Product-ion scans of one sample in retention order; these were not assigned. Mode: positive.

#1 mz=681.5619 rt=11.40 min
284.2657 | 7.0
337.1022 | 52.7
338.1072 | 10.3
365.1339 | 100.0
366.1386 | 28.4
401.2293 | 8.3
679.5406 | 10.8
681.5623 | 81.5

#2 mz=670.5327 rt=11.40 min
141.1633 | 5.5
216.9178 | 6.8
217.1175 | 5.6
253.1582 | 5.2
283.2626 | 16.0
307.2595 | 4.8
311.2935 | 7.1
323.2562 | 12.4
325.1964 | 13.5
337.1020 | 8.3
359.1911 | 5.4
365.1320 | 21.4
387.2560 | 7.7
397.3156 | 5.0
402.9404 | 5.3
411.3620 | 5.5
411.4624 | 4.9
412.3637 | 5.2
413.2978 | 5.3
535.3004 | 7.2
602.4636 | 5.4
605.4901 | 6.7
667.4877 | 17.8
667.5406 | 9.3
668.4918 | 14.3
668.5807 | 5.5
668.7921 | 5.4
670.5254 | 100.0

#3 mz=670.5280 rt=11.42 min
109.1010 | 4.6
111.0883 | 5.3
117.0977 | 6.9
149.1329 | 6.8
186.1211 | 5.9
209.1182 | 5.0
217.1173 | 6.6
307.2673 | 6.4
311.2968 | 14.1
323.2579 | 28.1
325.2037 | 9.0
343.2250 | 5.4
365.1371 | 17.2
366.1353 | 8.8
383.2147 | 5.3
384.2195 | 7.5
385.2322 | 8.6
387.2467 | 12.9
389.2242 | 13.4
403.2484 | 5.8
411.3318 | 4.8
467.3107 | 5.1
545.3838 | 4.8
600.4648 | 10.4
667.4866 | 14.6
667.5287 | 9.3
668.5071 | 14.6
670.5309 | 100.0

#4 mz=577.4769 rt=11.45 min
85.0665 | 5.9
108.0875 | 5.2
121.1024 | 4.7
137.0951 | 6.5
165.0936 | 4.7
183.1362 | 4.5
195.1097 | 7.3
203.1427 | 4.4
209.0718 | 5.3
227.1994 | 100.0
228.2015 | 32.9
261.1105 | 12.8
319.2368 | 12.4
321.2358 | 8.4
322.2404 | 4.1
337.0575 | 4.6
337.1087 | 21.7
338.0956 | 5.1
338.9250 | 5.5
347.2157 | 4.2
365.1341 | 13.7
366.1324 | 7.4
385.2886 | 4.5
443.3662 | 7.5
517.3597 | 5.6
574.0753 | 4.7
575.4620 | 18.0
577.4766 | 60.6

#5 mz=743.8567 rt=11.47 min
99.0794 | 18.4
115.0742 | 28.1
117.0913 | 44.3
157.1228 | 28.1
175.1312 | 53.4
186.1238 | 36.4
215.1433 | 24.3
233.1730 | 51.6
244.1638 | 17.7
273.1907 | 18.5
291.2143 | 26.7
309.2776 | 100.0
389.2494 | 22.6
409.2663 | 24.6
409.7665 | 16.9
438.2869 | 27.0
447.2941 | 25.7
496.3296 | 21.4
505.3309 | 36.1
525.3494 | 17.8
525.8496 | 14.1
563.3743 | 35.0
583.3912 | 15.6
621.4197 | 21.1
622.4196 | 14.4
679.4686 | 22.5
737.4982 | 30.8
738.5037 | 16.9

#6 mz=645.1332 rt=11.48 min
115.0755 | 30.1
117.0900 | 53.0
157.1035 | 18.8
157.1180 | 21.7
159.1311 | 14.2
166.1281 | 18.3
175.1344 | 42.0
233.0739 | 30.9
233.1758 | 23.9
272.1835 | 18.6
291.2084 | 13.3
307.2074 | 14.1
309.2287 | 13.6
309.2724 | 26.6
310.2785 | 16.7
313.2035 | 23.7
337.1014 | 16.6
379.2367 | 13.5
380.7518 | 14.2
408.2554 | 15.1
447.2931 | 31.0
505.3276 | 32.8
506.3292 | 14.9
563.3854 | 19.2
619.3967 | 13.4
621.4156 | 38.3
643.4718 | 100.0
643.5306 | 20.3

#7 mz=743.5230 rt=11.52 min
115.0769 | 38.5
117.0930 | 57.3
157.1189 | 38.6
175.1328 | 59.0
186.1218 | 44.6
215.1430 | 62.5
233.1724 | 88.4
273.1897 | 28.8
273.2013 | 28.9
291.2149 | 26.1
302.2052 | 30.7
302.7058 | 22.4
309.2765 | 100.0
389.2496 | 31.0
438.2829 | 25.4
447.2940 | 85.1
467.3070 | 33.3
467.8094 | 27.9
505.3319 | 50.8
563.3806 | 36.6
564.3802 | 27.1
621.4184 | 42.7
676.5784 | 22.8
679.4593 | 66.3
680.4680 | 26.2
737.4989 | 46.7
741.5320 | 29.5
741.5665 | 27.0

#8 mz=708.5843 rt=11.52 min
227.2001 | 21.5
365.1330 | 100.0
366.1358 | 13.6
367.1429 | 4.5
708.5839 | 63.1

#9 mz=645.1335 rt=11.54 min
87.0447 | 22.2
115.0728 | 32.4
117.0914 | 99.5
157.1020 | 23.6
157.1217 | 45.9
166.1293 | 18.5
175.1325 | 67.0
186.1229 | 28.8
233.1731 | 70.0
273.1866 | 17.9
291.2095 | 33.2
359.2217 | 28.2
367.2812 | 17.2
380.2390 | 18.3
389.2517 | 40.8
409.2651 | 25.9
438.2863 | 29.9
445.2765 | 24.4
447.2907 | 100.0
448.2922 | 21.5
503.3162 | 38.4
505.3328 | 77.1
506.3357 | 24.3
563.3804 | 52.6
564.3759 | 26.5
619.3990 | 16.4
621.4158 | 63.7
643.4751 | 68.5

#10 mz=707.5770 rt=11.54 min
227.1963 | 8.3
280.2570 | 3.1
309.2770 | 10.4
310.2858 | 5.3
311.2923 | 15.5
312.2871 | 3.1
365.1350 | 75.6
366.1353 | 23.0
705.5327 | 3.9
707.5765 | 100.0

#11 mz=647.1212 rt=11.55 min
115.0739 | 6.3
117.0902 | 19.2
157.1216 | 9.8
175.1316 | 18.8
186.1233 | 15.9
233.1745 | 13.3
244.1631 | 10.9
281.2447 | 6.6
291.2133 | 7.5
302.2083 | 6.7
313.1947 | 5.1
337.1028 | 100.0
359.2172 | 6.1
387.2321 | 6.4
389.2482 | 20.8
390.2515 | 5.1
409.7697 | 8.3
445.2730 | 6.4
447.2908 | 25.4
448.2975 | 6.9
505.3364 | 21.1
545.3691 | 5.1
563.3736 | 23.1
621.4158 | 13.7
622.4214 | 6.5
644.4951 | 6.2
645.4753 | 9.7
645.5038 | 10.0

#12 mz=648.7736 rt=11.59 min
233.1721 | 4.8
313.1985 | 4.4
337.1022 | 100.0
338.1035 | 14.2
389.2491 | 9.2
447.2900 | 7.4
505.3366 | 4.4
621.4172 | 5.2
648.7831 | 7.8

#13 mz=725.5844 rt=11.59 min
95.0527 | 8.2
121.1204 | 7.2
163.1080 | 7.8
175.1526 | 10.2
184.8879 | 7.8
199.1420 | 8.8
201.1727 | 8.4
240.1865 | 8.6
243.2096 | 11.5
255.2366 | 7.3
283.2708 | 9.3
377.2167 | 9.1
385.2373 | 8.6
389.2734 | 11.3
395.3784 | 7.7
397.3828 | 12.9
411.2820 | 8.3
412.3054 | 9.2
470.2982 | 8.0
610.3890 | 9.1
648.1029 | 7.4
690.9751 | 8.1
722.6124 | 14.2
722.9545 | 8.4
723.4656 | 9.2
723.5800 | 32.0
723.7003 | 7.5
725.5831 | 100.0

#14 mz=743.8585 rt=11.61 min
99.0798 | 30.0
115.0761 | 36.1
117.0898 | 100.0
157.1219 | 63.2
175.1317 | 82.0
186.1216 | 41.3
233.1747 | 74.2
234.1773 | 35.0
244.1655 | 39.3
273.1830 | 36.0
309.2763 | 59.4
389.2467 | 39.0
438.2842 | 50.0
447.2940 | 79.7
467.3132 | 46.6
468.3106 | 27.2
505.3301 | 54.8
525.3516 | 31.8
563.3740 | 36.7
621.4128 | 56.1
676.5821 | 75.1
679.4515 | 50.6
680.4622 | 35.1
732.5425 | 30.9
737.5074 | 51.4
738.5015 | 37.3
741.5499 | 37.7
741.5821 | 29.0

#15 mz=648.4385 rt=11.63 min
117.0919 | 8.3
157.1227 | 5.1
175.1326 | 7.0
233.1744 | 5.0
244.1635 | 4.2
273.1856 | 5.0
337.1038 | 100.0
338.1091 | 9.8
380.2461 | 5.2
389.2497 | 8.4
447.2887 | 12.6
467.3041 | 4.4
505.3313 | 13.5
563.3739 | 10.7
621.4140 | 9.9
648.4404 | 28.6

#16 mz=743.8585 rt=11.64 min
115.0744 | 39.6
117.0893 | 49.3
157.1194 | 61.9
175.1326 | 92.5
186.1244 | 35.7
215.1448 | 23.6
215.1630 | 20.9
233.1737 | 100.0
273.1819 | 23.3
291.2130 | 29.6
309.2793 | 48.4
371.2442 | 22.4
389.2507 | 39.6
409.2677 | 28.2
438.2890 | 22.7
447.2885 | 67.5
467.3051 | 51.4
496.3295 | 19.3
505.3302 | 32.4
525.3515 | 22.1
563.3713 | 57.3
564.3745 | 20.1
621.4185 | 44.5
676.5836 | 52.3
677.5853 | 23.5
679.4574 | 53.1
737.4939 | 66.3
741.5640 | 38.7

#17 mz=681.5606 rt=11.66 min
283.2573 | 6.0
284.2630 | 7.0
337.1011 | 45.3
338.1073 | 7.6
365.1330 | 100.0
366.1375 | 23.4
367.1396 | 4.0
401.2315 | 4.8
681.5594 | 77.1

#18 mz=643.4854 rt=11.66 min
108.0864 | 16.3
115.0740 | 22.1
117.0917 | 75.8
157.1215 | 38.2
175.1322 | 100.0
186.1244 | 51.6
233.1747 | 96.4
244.1629 | 39.2
291.2143 | 29.4
331.2090 | 17.1
351.2279 | 18.2
389.2513 | 64.4
407.2970 | 19.3
409.2657 | 22.4
425.3092 | 21.7
429.2792 | 22.2
438.2899 | 20.0
445.2728 | 20.0
447.2891 | 94.3
448.3015 | 22.2
496.3297 | 20.0
505.3342 | 63.4
506.3338 | 18.0
563.3759 | 74.6
564.3811 | 21.2
621.4165 | 43.5
622.4251 | 21.2
643.4844 | 18.1

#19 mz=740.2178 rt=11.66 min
99.0796 | 18.6
115.0777 | 19.4
117.0905 | 72.3
157.1218 | 37.2
175.1315 | 63.9
186.1213 | 20.3
215.1439 | 18.8
224.1718 | 21.0
233.1731 | 100.0
273.1840 | 45.1
291.2156 | 21.3
292.2130 | 19.0
389.2507 | 24.0
397.3818 | 27.7
409.2749 | 23.1
411.3738 | 22.0
447.2917 | 56.2
448.2936 | 20.6
467.8118 | 27.4
496.8262 | 20.4
505.3384 | 28.4
563.3771 | 55.7
621.4177 | 43.5
679.4610 | 44.8
737.4975 | 33.9
737.5774 | 18.6
738.5042 | 18.3
738.6164 | 23.6

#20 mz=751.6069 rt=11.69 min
109.0648 | 8.9
123.1204 | 7.4
127.1527 | 7.8
134.0844 | 9.6
191.1130 | 8.4
205.1619 | 9.8
227.2104 | 10.6
233.1711 | 10.9
241.1805 | 7.2
253.1352 | 10.4
279.1479 | 8.4
279.1897 | 7.4
285.1756 | 9.3
309.2068 | 7.3
309.2741 | 21.4
356.2815 | 8.1
365.1439 | 8.2
369.3499 | 8.8
466.3472 | 8.2
469.2154 | 8.0
469.2921 | 15.1
685.4883 | 8.1
748.5355 | 10.9
748.5920 | 17.1
748.6642 | 10.4
749.4735 | 7.4
749.5724 | 12.8
751.6075 | 100.0

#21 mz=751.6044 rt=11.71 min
87.0451 | 11.0
135.1134 | 9.6
179.1054 | 14.4
187.1135 | 8.3
205.1191 | 9.4
227.2386 | 10.4
233.1490 | 9.5
235.0943 | 9.4
235.1476 | 11.5
255.1594 | 8.3
285.1798 | 9.5
306.2354 | 10.5
310.2810 | 11.7
311.2837 | 15.9
413.2734 | 8.7
469.2889 | 11.9
470.2545 | 13.8
471.3094 | 9.0
481.3650 | 8.4
613.4893 | 10.0
619.3905 | 9.0
621.4226 | 8.6
680.4884 | 8.7
685.5005 | 12.1
748.5646 | 18.9
749.5959 | 9.6
749.6442 | 15.6
751.6031 | 100.0

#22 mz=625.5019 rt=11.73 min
109.1032 | 5.9
128.9498 | 6.4
135.0811 | 6.7
139.1142 | 7.2
151.1169 | 7.3
153.0927 | 8.3
158.9645 | 7.7
171.1174 | 5.8
183.0788 | 7.8
183.1001 | 7.0
195.0974 | 6.5
201.0893 | 8.2
209.1132 | 6.6
233.0868 | 6.6
277.1767 | 12.2
283.1651 | 35.4
283.2626 | 6.2
284.1772 | 11.4
311.1895 | 5.9
311.2339 | 10.3
317.1703 | 23.7
329.2046 | 7.0
352.2264 | 5.9
371.2541 | 10.0
622.4853 | 6.3
622.5366 | 11.0
623.5079 | 28.8
625.4998 | 100.0

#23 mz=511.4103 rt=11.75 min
227.1401 | 100.0
227.1830 | 4.3
228.1437 | 13.8
257.2686 | 4.3
283.2579 | 12.4
511.4129 | 36.9

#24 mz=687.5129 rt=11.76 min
93.0710 | 4.6
217.1169 | 4.8
311.2912 | 4.6
345.1994 | 5.7
401.2286 | 100.0
402.2291 | 19.0
403.2455 | 29.6
404.2322 | 4.6
684.5074 | 4.5
684.5408 | 6.3
685.4984 | 69.0
687.5218 | 22.1

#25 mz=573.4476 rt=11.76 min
139.1129 | 7.6
151.0996 | 6.7
165.1663 | 5.0
177.1154 | 6.6
195.1202 | 10.7
227.1994 | 100.0
228.2010 | 10.5
233.1134 | 54.3
234.1158 | 9.7
234.1878 | 5.2
251.1226 | 5.1
255.2312 | 15.5
261.1118 | 16.2
261.1485 | 22.0
283.2636 | 47.5
284.1689 | 5.2
285.2657 | 5.6
291.1898 | 36.1
311.2859 | 9.1
312.3021 | 6.5
337.1044 | 27.2
365.1442 | 15.7
365.2037 | 5.8
412.3662 | 6.1
442.0607 | 5.8
511.3987 | 6.1
571.3699 | 6.6
573.4408 | 10.7

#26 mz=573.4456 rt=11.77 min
87.9747 | 7.5
109.0988 | 9.2
120.9908 | 8.1
133.0960 | 8.7
136.1218 | 7.0
161.1378 | 7.8
195.1158 | 10.3
207.1327 | 7.9
217.1185 | 7.1
227.1978 | 100.0
228.2037 | 9.0
233.1128 | 80.7
251.2140 | 8.0
255.2328 | 27.4
261.1086 | 8.1
261.1446 | 36.5
262.1470 | 17.2
283.2629 | 53.0
284.2579 | 10.9
291.1913 | 51.5
292.1979 | 10.2
310.2784 | 7.6
311.2904 | 7.3
337.1021 | 64.2
361.1696 | 9.5
365.1385 | 27.2
571.4377 | 11.2
573.4456 | 75.0

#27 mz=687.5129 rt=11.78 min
95.0848 | 5.3
147.0955 | 6.0
148.1186 | 8.0
200.2130 | 4.8
249.1121 | 4.9
264.1672 | 4.9
280.1810 | 5.0
297.2744 | 8.1
319.1825 | 7.0
332.9556 | 5.7
339.3229 | 9.4
340.3319 | 5.1
345.2044 | 13.3
361.1795 | 5.5
375.2140 | 5.4
395.3546 | 5.9
399.2282 | 7.1
401.2304 | 100.0
402.2298 | 32.7
403.2442 | 27.8
404.2453 | 9.2
525.3591 | 5.7
650.6322 | 5.0
653.4573 | 6.5
666.6367 | 5.4
684.5423 | 12.5
685.5029 | 50.7
687.5137 | 27.3

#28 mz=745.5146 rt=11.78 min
117.0921 | 23.6
157.1220 | 15.6
175.1314 | 18.8
186.1257 | 11.9
215.1426 | 9.7
233.1749 | 18.8
273.1855 | 11.1
309.2756 | 32.4
337.1055 | 100.0
338.1100 | 15.7
389.2605 | 17.5
409.7665 | 11.9
438.2878 | 23.6
447.2855 | 33.5
467.3106 | 14.7
496.3234 | 10.0
505.3280 | 15.8
506.3361 | 9.5
524.3336 | 9.4
525.3544 | 9.8
525.8557 | 17.6
583.8824 | 10.5
621.4236 | 12.7
679.4572 | 11.0
737.4991 | 20.0
738.5037 | 10.9
743.5439 | 21.9
745.5103 | 31.9

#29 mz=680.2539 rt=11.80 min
283.2613 | 14.6
284.2654 | 4.3
337.1030 | 48.2
338.1079 | 5.6
365.1345 | 100.0
366.1395 | 23.6

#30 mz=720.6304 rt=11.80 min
124.0667 | 5.9
145.1022 | 6.0
151.1494 | 6.0
157.1010 | 6.6
159.1136 | 10.7
183.1334 | 7.3
217.1134 | 5.9
227.1996 | 6.6
253.2369 | 6.3
255.2283 | 14.2
256.2368 | 8.4
267.1679 | 7.0
283.2628 | 100.0
284.2701 | 14.5
307.2680 | 7.7
309.2792 | 9.0
325.2763 | 11.3
329.2464 | 8.2
337.1086 | 6.8
405.2144 | 6.2
411.4055 | 6.8
438.3081 | 7.0
465.3819 | 6.3
661.4276 | 5.8
669.5037 | 5.8
717.5397 | 17.6
718.5258 | 10.9
720.6343 | 11.3

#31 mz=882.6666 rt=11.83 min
101.0642 | 10.9
147.1156 | 16.7
155.1060 | 13.5
170.0880 | 12.3
191.1750 | 9.8
217.1190 | 10.7
259.2422 | 14.9
261.2227 | 12.5
267.8417 | 12.2
285.1779 | 11.8
309.2687 | 9.8
321.1586 | 9.7
323.2589 | 12.3
329.2389 | 10.1
337.1086 | 17.0
363.2646 | 9.7
554.3683 | 10.9
567.4771 | 15.1
597.4097 | 15.1
611.4551 | 9.7
723.5352 | 10.9
737.5135 | 10.8
879.6643 | 35.1
880.2905 | 11.7
880.5965 | 12.7
880.6517 | 30.8
880.7014 | 22.9
882.6600 | 100.0

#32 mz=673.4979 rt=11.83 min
91.0534 | 6.7
133.0989 | 7.3
175.1141 | 8.8
183.1375 | 11.4
209.1167 | 7.1
227.1224 | 9.2
227.2003 | 6.8
263.1216 | 10.2
264.1291 | 7.9
281.1405 | 17.0
283.2594 | 100.0
284.2612 | 8.3
307.2655 | 9.2
325.2703 | 11.4
327.2195 | 6.8
360.2233 | 7.9
361.2321 | 19.0
365.1453 | 9.0
385.2314 | 18.9
386.2348 | 15.6
387.2480 | 20.7
388.2690 | 8.2
389.2329 | 21.9
563.4019 | 12.3
607.4694 | 8.8
670.5324 | 10.7
671.5040 | 15.8
673.5065 | 20.7

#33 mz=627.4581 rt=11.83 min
95.0883 | 7.3
149.0887 | 6.6
159.0778 | 9.8
161.0864 | 8.4
165.0891 | 7.3
166.0955 | 7.6
177.1301 | 8.6
178.1691 | 6.3
226.9604 | 6.4
283.2585 | 13.4
303.9959 | 6.4
307.2553 | 9.1
312.2417 | 7.0
313.2725 | 6.6
317.1783 | 22.2
319.1825 | 16.7
329.2139 | 8.4
337.1055 | 13.4
345.2039 | 6.8
347.2231 | 9.3
369.2312 | 7.5
371.2662 | 11.9
429.3467 | 6.2
471.3819 | 44.5
472.3842 | 17.4
513.3984 | 10.4
625.4979 | 100.0
627.4565 | 11.2

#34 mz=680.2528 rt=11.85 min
283.2601 | 14.9
284.2626 | 6.3
337.1013 | 41.8
338.1041 | 9.1
365.1337 | 100.0
366.1361 | 22.4

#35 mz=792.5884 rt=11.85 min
165.0540 | 5.0
175.1315 | 8.6
194.0896 | 3.5
233.1745 | 4.2
259.1774 | 2.9
264.1753 | 3.3
281.2648 | 4.9
282.2376 | 3.3
291.2146 | 3.2
293.2108 | 3.0
309.2759 | 5.7
317.1965 | 2.9
321.2046 | 4.6
325.2761 | 3.4
327.2126 | 2.9
377.3226 | 2.9
379.2420 | 3.4
423.2871 | 5.8
431.2635 | 3.6
474.3751 | 3.4
491.3857 | 3.5
559.4308 | 4.0
595.4594 | 5.0
679.4844 | 3.3
748.4838 | 2.9
788.6324 | 2.9
790.5678 | 6.3
792.5943 | 100.0

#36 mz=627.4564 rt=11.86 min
151.1123 | 13.7
163.1167 | 8.5
165.0913 | 8.7
166.0945 | 9.2
167.1045 | 8.0
183.0997 | 8.4
195.1068 | 9.2
199.1490 | 7.4
201.1313 | 12.3
203.1308 | 7.4
205.0883 | 10.5
217.1190 | 13.4
259.2285 | 7.3
279.1916 | 8.1
317.1666 | 15.0
319.1828 | 32.2
325.2734 | 13.6
341.1993 | 10.4
343.2095 | 14.0
366.1252 | 8.3
405.3372 | 8.6
417.1972 | 7.8
457.3710 | 9.0
471.3789 | 100.0
472.3841 | 22.2
529.4124 | 7.7
625.4960 | 92.5
627.4525 | 11.6

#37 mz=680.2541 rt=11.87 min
283.2623 | 12.9
284.2643 | 4.4
337.1033 | 40.2
338.1055 | 9.8
365.1345 | 100.0
366.1362 | 23.2
367.1411 | 4.2

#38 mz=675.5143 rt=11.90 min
283.2624 | 45.0
284.2747 | 5.8
325.2747 | 4.7
337.1049 | 45.8
365.1328 | 100.0
366.1391 | 5.9
389.2293 | 7.0
393.2773 | 4.8
673.4986 | 10.6
675.5184 | 31.1

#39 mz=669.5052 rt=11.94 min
100.1115 | 21.6
131.0865 | 11.0
197.1161 | 15.2
199.1364 | 11.4
209.1522 | 14.6
283.2595 | 23.3
311.2895 | 31.2
325.1948 | 34.8
365.1403 | 63.1
366.1324 | 18.3
371.2446 | 15.6
385.2328 | 100.0
386.2406 | 26.4
387.2219 | 13.4
467.3108 | 17.4
487.3193 | 11.5
496.3224 | 14.2
505.3450 | 11.8
665.5654 | 15.7
666.5707 | 18.7
666.7812 | 51.9
667.1130 | 40.3
667.3565 | 10.8
667.4453 | 75.9
667.4948 | 39.9
667.5565 | 15.9
667.7844 | 76.2
669.5001 | 79.8

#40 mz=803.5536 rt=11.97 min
117.0906 | 42.0
157.1244 | 57.5
175.1319 | 100.0
186.1228 | 46.2
206.1384 | 32.9
215.1460 | 41.2
233.1741 | 67.3
244.1601 | 44.3
273.1878 | 60.5
302.2038 | 32.0
305.8692 | 34.2
389.2469 | 50.6
409.2720 | 32.9
429.2878 | 36.2
438.2889 | 39.3
447.2943 | 43.4
496.3245 | 36.2
505.3438 | 50.6
525.3463 | 36.5
554.3691 | 59.2
563.3724 | 64.0
679.4566 | 65.0
795.5478 | 57.2
796.5458 | 32.0
799.6302 | 40.6
801.5649 | 47.4
801.5967 | 38.3
803.5548 | 84.3

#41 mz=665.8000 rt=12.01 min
115.0756 | 8.5
117.0901 | 8.5
157.1214 | 8.1
175.1315 | 14.2
186.1223 | 8.3
233.1765 | 10.7
244.1641 | 5.1
309.2793 | 5.6
365.1354 | 9.0
389.2484 | 7.8
390.2564 | 4.5
438.2911 | 6.0
447.2896 | 12.7
467.3032 | 7.3
505.3308 | 7.9
561.3625 | 4.4
563.3733 | 10.7
621.4147 | 8.8
663.5535 | 100.0

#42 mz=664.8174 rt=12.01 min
115.0743 | 47.4
117.0927 | 57.9
157.1211 | 44.8
175.1324 | 88.2
233.1734 | 100.0
244.1668 | 37.0
289.1983 | 22.7
291.2167 | 62.3
302.2025 | 21.1
310.2772 | 21.5
313.1932 | 35.8
325.1921 | 22.2
331.2088 | 33.4
387.2333 | 20.9
389.2470 | 77.6
409.7662 | 28.9
445.2746 | 26.4
447.2913 | 82.9
448.2917 | 54.3
466.2821 | 19.5
503.3130 | 20.3
505.3345 | 53.9
506.3387 | 19.3
561.3501 | 23.6
563.3794 | 66.6
612.4117 | 21.2
621.4124 | 54.6
662.6139 | 26.4

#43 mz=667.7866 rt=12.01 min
115.0723 | 12.5
157.1200 | 13.6
175.1312 | 21.9
186.1231 | 14.5
226.9510 | 12.5
233.1743 | 27.8
247.8279 | 12.6
281.1403 | 13.1
291.2122 | 15.0
322.2016 | 12.4
325.1959 | 13.1
351.2261 | 12.8
365.1346 | 38.7
380.2589 | 14.5
389.2491 | 28.3
390.2561 | 15.2
409.2718 | 15.4
429.2946 | 12.7
438.2923 | 12.7
445.2755 | 14.8
447.2906 | 42.7
496.3324 | 14.4
505.3351 | 23.4
563.3831 | 27.4
621.4258 | 12.6
664.5537 | 79.8
665.5652 | 88.0
667.7874 | 100.0

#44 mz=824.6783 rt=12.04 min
106.9643 | 5.6
158.9651 | 4.4
163.1517 | 4.8
177.1116 | 11.4
203.1485 | 5.9
241.2076 | 4.8
251.1693 | 5.3
255.2297 | 100.0
256.2360 | 32.5
275.1934 | 5.2
283.2657 | 7.4
285.2220 | 8.5
297.2682 | 7.5
363.2533 | 5.1
387.3210 | 4.6
396.3731 | 5.5
427.1589 | 6.2
457.3194 | 5.1
470.2447 | 4.7
479.3454 | 5.0
553.4200 | 4.8
655.5659 | 5.0
706.6333 | 4.9
803.2367 | 7.7
806.7029 | 4.5
821.6290 | 6.9
822.6569 | 11.5
824.6774 | 22.3

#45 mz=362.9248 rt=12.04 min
90.9793 | 9.2
91.0578 | 6.6
105.0336 | 73.2
106.0350 | 8.2
158.9691 | 10.8
163.0766 | 100.0
164.0785 | 54.2
165.0820 | 17.2
203.0616 | 9.1
223.0508 | 12.7
225.1266 | 7.1
227.0406 | 7.9
243.0906 | 10.4
291.2024 | 10.1
293.1389 | 9.0
303.1245 | 8.0
305.1065 | 8.9

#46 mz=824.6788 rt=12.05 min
113.1251 | 5.3
133.0889 | 7.1
149.1317 | 8.0
156.1115 | 4.5
163.0709 | 7.6
176.1272 | 4.6
181.0862 | 4.7
185.1182 | 5.1
201.1690 | 6.8
249.1771 | 4.5
255.2317 | 100.0
256.2348 | 23.3
259.2365 | 5.1
277.1367 | 5.9
297.2855 | 7.5
301.2482 | 5.3
314.2829 | 5.9
371.2211 | 4.6
384.2299 | 7.0
406.2162 | 4.6
438.9784 | 5.2
574.9828 | 4.8
597.4574 | 4.5
779.5725 | 4.5
821.6136 | 8.7
821.6879 | 9.2
822.6691 | 11.9
824.6860 | 19.2

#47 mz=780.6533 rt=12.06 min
111.0757 | 8.9
121.0985 | 9.6
149.1065 | 10.9
155.1495 | 8.1
190.1302 | 7.8
211.2015 | 8.7
235.1628 | 8.7
255.2323 | 100.0
263.1753 | 7.5
279.2283 | 8.4
283.2568 | 19.8
292.1960 | 8.1
299.2524 | 10.9
323.1969 | 7.4
325.2722 | 8.6
328.2072 | 9.4
342.1813 | 8.9
365.2325 | 7.6
367.2093 | 10.9
411.3598 | 8.0
443.2841 | 8.9
467.3600 | 7.8
495.3341 | 7.8
544.4492 | 7.9
663.5318 | 7.6
776.6675 | 8.0
777.6224 | 16.6
778.6084 | 11.0

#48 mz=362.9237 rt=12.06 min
105.0326 | 68.2
105.0601 | 7.2
106.0368 | 15.2
139.1079 | 7.3
158.9636 | 6.8
163.0747 | 100.0
164.0799 | 24.9
166.0885 | 5.3
199.1256 | 4.9
206.0903 | 6.3
226.0392 | 6.7
226.0919 | 9.1
243.0968 | 16.0
345.2404 | 5.4

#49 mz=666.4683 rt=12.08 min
117.0906 | 25.0
157.1232 | 13.8
175.1302 | 32.1
186.1233 | 13.9
197.1130 | 10.2
215.1432 | 11.9
233.1737 | 21.3
273.1827 | 6.7
291.2120 | 6.5
313.1978 | 6.1
331.2252 | 12.5
365.1339 | 11.4
380.2405 | 5.6
389.2524 | 19.7
438.2791 | 14.7
447.2933 | 22.4
467.3075 | 7.5
496.3248 | 5.6
503.3177 | 7.4
505.3333 | 26.0
511.4144 | 5.6
525.8463 | 8.1
545.3705 | 6.7
563.3704 | 18.4
621.4194 | 20.2
622.4265 | 9.2
663.5506 | 100.0
664.5513 | 55.5

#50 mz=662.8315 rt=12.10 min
117.0902 | 79.6
157.1227 | 43.2
175.1323 | 76.8
176.1337 | 14.6
186.1239 | 41.0
215.1618 | 16.4
233.1725 | 100.0
273.1869 | 23.2
291.2183 | 33.8
309.2776 | 54.8
310.2823 | 40.4
311.2924 | 19.5
331.2070 | 22.7
342.2186 | 14.8
349.2545 | 19.0
380.2393 | 26.8
389.2516 | 42.7
438.2839 | 15.4
447.2935 | 81.6
448.2974 | 16.7
467.3100 | 14.1
505.3312 | 72.0
525.3408 | 14.4
563.3794 | 33.4
564.3762 | 15.8
621.4119 | 50.2
622.4150 | 18.9
660.6074 | 13.0

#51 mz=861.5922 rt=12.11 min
99.0492 | 5.9
175.1427 | 7.3
181.0808 | 5.9
182.0858 | 6.1
202.1093 | 6.1
216.1753 | 6.2
227.1723 | 7.1
360.2423 | 5.9
395.2862 | 6.1
423.3386 | 6.5
425.3744 | 6.4
467.8045 | 9.4
496.3425 | 9.5
525.3452 | 10.8
549.4803 | 8.0
583.4042 | 12.1
706.5414 | 6.2
738.5066 | 12.0
792.5981 | 100.0
793.5967 | 58.0
794.6002 | 17.6
803.2231 | 6.2
803.5994 | 7.0
814.5684 | 9.2
853.5788 | 9.0
859.6210 | 7.3
859.6939 | 15.6
861.5980 | 6.8

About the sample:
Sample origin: Homo sapiens
Acquired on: maXis
Study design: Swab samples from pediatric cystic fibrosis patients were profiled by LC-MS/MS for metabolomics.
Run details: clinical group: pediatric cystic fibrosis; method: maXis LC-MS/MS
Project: Pediatric CF samples
Keywords: Cystic fibrosis, pediatric
MassIVE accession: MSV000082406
